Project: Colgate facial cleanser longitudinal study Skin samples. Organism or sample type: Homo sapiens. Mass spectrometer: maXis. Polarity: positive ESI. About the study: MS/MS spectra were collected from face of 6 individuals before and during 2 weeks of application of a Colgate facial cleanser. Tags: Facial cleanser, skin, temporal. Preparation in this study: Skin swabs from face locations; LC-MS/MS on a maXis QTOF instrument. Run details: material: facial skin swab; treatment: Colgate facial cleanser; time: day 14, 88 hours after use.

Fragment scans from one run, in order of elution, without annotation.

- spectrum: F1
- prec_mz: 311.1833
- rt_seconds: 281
mass/charge | RA
:-: | :-:
99.0390 | 0.11
113.0579 | 0.08
209.1250 | 0.09
235.2082 | 0.10
246.0989 | 0.11
249.1848 | 0.07
293.2051 | 0.15
295.2220 | 0.11
309.2000 | 0.14
311.1831 | 1.00

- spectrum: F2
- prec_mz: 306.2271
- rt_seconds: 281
mass/charge | RA
:-: | :-:
117.0556 | 0.22
137.1302 | 0.42
165.0836 | 0.21
187.1509 | 0.30
229.1999 | 0.33
264.2300 | 0.30
271.1926 | 1.00
272.1926 | 0.21
273.1975 | 0.29
290.2115 | 0.36

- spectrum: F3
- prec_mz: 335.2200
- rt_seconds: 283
mass/charge | RA
:-: | :-:
95.0867 | 0.08
149.0616 | 0.08
157.9261 | 0.09
181.0509 | 0.09
264.1952 | 0.08
277.0035 | 0.11
279.2330 | 0.13
285.0445 | 0.09
333.2007 | 0.12
335.2172 | 1.00

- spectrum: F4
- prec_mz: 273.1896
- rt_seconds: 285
mass/charge | RA
:-: | :-:
97.0979 | 0.38
109.0975 | 0.31
117.0567 | 1.00
160.1394 | 0.59
177.0078 | 0.42
209.1896 | 0.47
240.2355 | 0.34
241.2396 | 0.48
242.2484 | 0.33
255.1717 | 0.31

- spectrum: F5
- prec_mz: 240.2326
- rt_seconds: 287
mass/charge | RA
:-: | :-:
99.0449 | 0.07
108.0427 | 0.08
163.0827 | 0.09
165.0546 | 0.11
183.1718 | 0.06
195.1190 | 0.06
196.1253 | 0.06
205.1982 | 0.06
223.1341 | 0.05
240.2346 | 1.00

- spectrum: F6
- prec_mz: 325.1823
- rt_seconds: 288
mass/charge | RA
:-: | :-:
109.1053 | 0.21
113.0570 | 0.10
115.0772 | 0.14
147.0814 | 0.11
153.1254 | 0.12
187.1405 | 0.11
193.1212 | 0.11
265.2259 | 0.12
299.1375 | 0.16
325.1825 | 1.00

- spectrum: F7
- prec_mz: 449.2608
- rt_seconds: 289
mass/charge | RA
:-: | :-:
165.0857 | 0.20
201.1402 | 0.19
231.1025 | 0.19
347.2216 | 0.20
366.1603 | 0.18
382.2901 | 0.21
413.2312 | 0.20
413.2638 | 0.21
431.2578 | 0.36
449.2656 | 1.00

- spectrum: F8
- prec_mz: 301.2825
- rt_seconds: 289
mass/charge | RA
:-: | :-:
102.0844 | 0.06
107.0755 | 0.07
231.0356 | 0.06
235.1194 | 0.08
240.2318 | 1.00
241.1800 | 0.06
241.2340 | 0.17
242.2412 | 0.11
299.1881 | 0.10
301.2811 | 0.90

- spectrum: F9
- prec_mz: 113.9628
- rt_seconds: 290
mass/charge | RA
:-: | :-:
103.5055 | 1.00

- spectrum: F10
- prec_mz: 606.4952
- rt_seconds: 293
mass/charge | RA
:-: | :-:
95.0844 | 0.03
250.2533 | 0.05
280.2612 | 0.26
281.2655 | 0.06
282.2676 | 0.03
298.2755 | 0.14
299.2770 | 0.06
313.1981 | 0.04
316.2844 | 1.00
317.2886 | 0.15

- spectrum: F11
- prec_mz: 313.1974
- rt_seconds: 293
mass/charge | RA
:-: | :-:
107.0886 | 0.19
145.1018 | 0.17
205.1056 | 0.18
249.1669 | 0.15
250.2608 | 0.16
253.0577 | 0.17
280.2655 | 0.73
293.2079 | 0.42
298.2680 | 0.22
313.2003 | 1.00

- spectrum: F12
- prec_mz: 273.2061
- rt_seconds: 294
mass/charge | RA
:-: | :-:
104.0728 | 0.47
117.0573 | 1.00
118.0585 | 0.55
175.1470 | 0.34
177.9774 | 0.31
193.0177 | 0.35
243.2368 | 0.28
258.0911 | 0.55
271.1544 | 0.44
273.2080 | 0.55

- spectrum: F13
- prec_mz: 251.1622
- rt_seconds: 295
mass/charge | RA
:-: | :-:
109.1028 | 0.18
113.0585 | 0.17
187.1414 | 0.14
190.1711 | 0.11
209.1104 | 0.16
217.1981 | 0.16
233.1606 | 0.09
251.1600 | 1.00

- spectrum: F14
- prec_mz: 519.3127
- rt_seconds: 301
mass/charge | RA
:-: | :-:
81.0725 | 0.17
88.0516 | 0.17
167.0734 | 0.16
177.1136 | 0.13
229.9297 | 0.16
249.1413 | 0.23
265.1379 | 0.14
355.3170 | 0.16
504.2934 | 0.13
519.3187 | 1.00

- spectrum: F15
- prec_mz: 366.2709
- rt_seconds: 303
mass/charge | RA
:-: | :-:
110.0727 | 0.19
133.0826 | 0.04
156.0782 | 0.21
171.1361 | 0.07
187.1532 | 0.04
210.1107 | 0.04
348.2500 | 0.18
349.2042 | 0.03
349.2545 | 0.11
366.2727 | 1.00

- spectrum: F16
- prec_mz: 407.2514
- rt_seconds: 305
mass/charge | RA
:-: | :-:
95.0885 | 0.38
111.0526 | 0.56
121.0396 | 0.93
145.0607 | 0.39
178.0104 | 0.47
229.1057 | 0.47
343.2068 | 0.43
365.1419 | 0.48
389.2458 | 1.00
390.2646 | 0.54

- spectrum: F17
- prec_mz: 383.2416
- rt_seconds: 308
mass/charge | RA
:-: | :-:
121.0997 | 0.01
141.9526 | 0.01
193.0973 | 0.02
232.9978 | 0.01
233.1548 | 0.01
338.3083 | 0.01
339.2177 | 0.01
381.1605 | 0.02
381.2649 | 0.32
383.2402 | 1.00

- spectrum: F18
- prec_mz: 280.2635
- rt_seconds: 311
mass/charge | RA
:-: | :-:
94.0720 | 0.04
96.0890 | 0.07
100.0807 | 0.06
135.1233 | 0.07
149.0275 | 0.04
155.1054 | 0.06
181.0610 | 0.05
183.0986 | 0.05
239.1663 | 0.13
280.2663 | 1.00

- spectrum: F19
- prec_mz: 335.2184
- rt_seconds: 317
mass/charge | RA
:-: | :-:
93.0723 | 0.07
137.0977 | 0.06
201.0632 | 0.10
207.1371 | 0.08
229.1205 | 0.08
245.1841 | 0.06
260.1996 | 0.05
281.2050 | 0.06
333.2763 | 0.08
335.2178 | 1.00

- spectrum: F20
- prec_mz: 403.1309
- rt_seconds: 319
mass/charge | RA
:-: | :-:
113.9627 | 0.38
211.9324 | 0.32
229.9398 | 1.00
259.1360 | 0.89
277.1458 | 0.31
341.2120 | 0.24
369.2291 | 0.32
375.1150 | 0.31
380.1167 | 0.44
398.1336 | 0.40

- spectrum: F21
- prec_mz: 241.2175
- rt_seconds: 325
mass/charge | RA
:-: | :-:
95.0871 | 0.52
111.0468 | 0.69
141.0885 | 0.55
143.1017 | 0.47
163.1467 | 0.64
169.1956 | 0.50
177.1616 | 0.50
181.1567 | 1.00
205.1927 | 0.92
206.2015 | 0.55

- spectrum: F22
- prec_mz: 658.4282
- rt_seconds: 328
mass/charge | RA
:-: | :-:
95.0639 | 0.08
290.2895 | 0.07
291.1898 | 0.07
308.2912 | 0.21
312.3020 | 0.07
326.3034 | 0.07
337.1117 | 0.10
342.1696 | 0.07
344.3132 | 1.00
345.3203 | 0.36

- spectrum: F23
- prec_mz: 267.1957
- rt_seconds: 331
mass/charge | RA
:-: | :-:
93.0723 | 0.14
99.0803 | 0.57
107.0494 | 0.15
135.0804 | 0.31
151.1122 | 0.46
165.1267 | 0.20
169.1215 | 0.14
177.1555 | 0.14
249.1824 | 1.00
267.1923 | 0.83

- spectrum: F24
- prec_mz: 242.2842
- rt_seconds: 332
mass/charge | RA
:-: | :-:
95.0821 | 0.10
98.1053 | 0.05
157.1261 | 0.06
173.0564 | 0.05
175.0010 | 0.05
178.1740 | 0.07
200.2088 | 0.07
201.0269 | 0.06
223.2059 | 0.05
242.2804 | 1.00

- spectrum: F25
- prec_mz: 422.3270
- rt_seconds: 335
mass/charge | RA
:-: | :-:
170.1141 | 0.18
180.9893 | 0.17
182.9562 | 0.16
189.0319 | 0.17
239.1338 | 0.24
313.0667 | 0.17
328.1986 | 0.18
362.3013 | 0.26
385.1643 | 0.19
422.3315 | 1.00

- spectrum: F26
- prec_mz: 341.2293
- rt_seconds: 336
mass/charge | RA
:-: | :-:
91.0532 | 0.14
106.0456 | 0.29
137.1315 | 0.16
155.1139 | 0.16
217.1429 | 0.15
277.2176 | 0.21
282.2787 | 0.18
339.0678 | 0.13
339.2493 | 1.00
341.2325 | 0.36

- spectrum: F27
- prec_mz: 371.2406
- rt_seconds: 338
mass/charge | RA
:-: | :-:
106.0481 | 0.03
199.1328 | 0.04
251.2011 | 0.03
334.2992 | 0.03
335.1844 | 0.03
346.2087 | 0.04
353.1508 | 0.03
354.2944 | 0.03
369.2615 | 0.24
371.2405 | 1.00

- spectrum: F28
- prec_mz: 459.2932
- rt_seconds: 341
mass/charge | RA
:-: | :-:
153.0881 | 0.04
161.0995 | 0.04
199.1697 | 0.43
200.1716 | 0.08
273.1532 | 0.09
292.1682 | 0.07
294.2087 | 0.05
355.3065 | 0.06
417.1422 | 0.04
459.2945 | 1.00

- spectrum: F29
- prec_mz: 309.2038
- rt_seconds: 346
mass/charge | RA
:-: | :-:
109.1082 | 0.13
189.1189 | 0.26
193.1227 | 0.13
195.1654 | 0.17
203.1355 | 0.13
275.1913 | 0.13
291.1949 | 0.28
293.2149 | 0.14
307.2364 | 0.28
309.2016 | 1.00

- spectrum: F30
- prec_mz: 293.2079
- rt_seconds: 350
mass/charge | RA
:-: | :-:
167.0739 | 0.08
171.0919 | 0.07
221.1553 | 0.06
253.2159 | 0.05
269.0861 | 0.06
271.0994 | 0.36
276.1969 | 0.07
291.1913 | 0.12
291.2395 | 0.13
293.2077 | 1.00
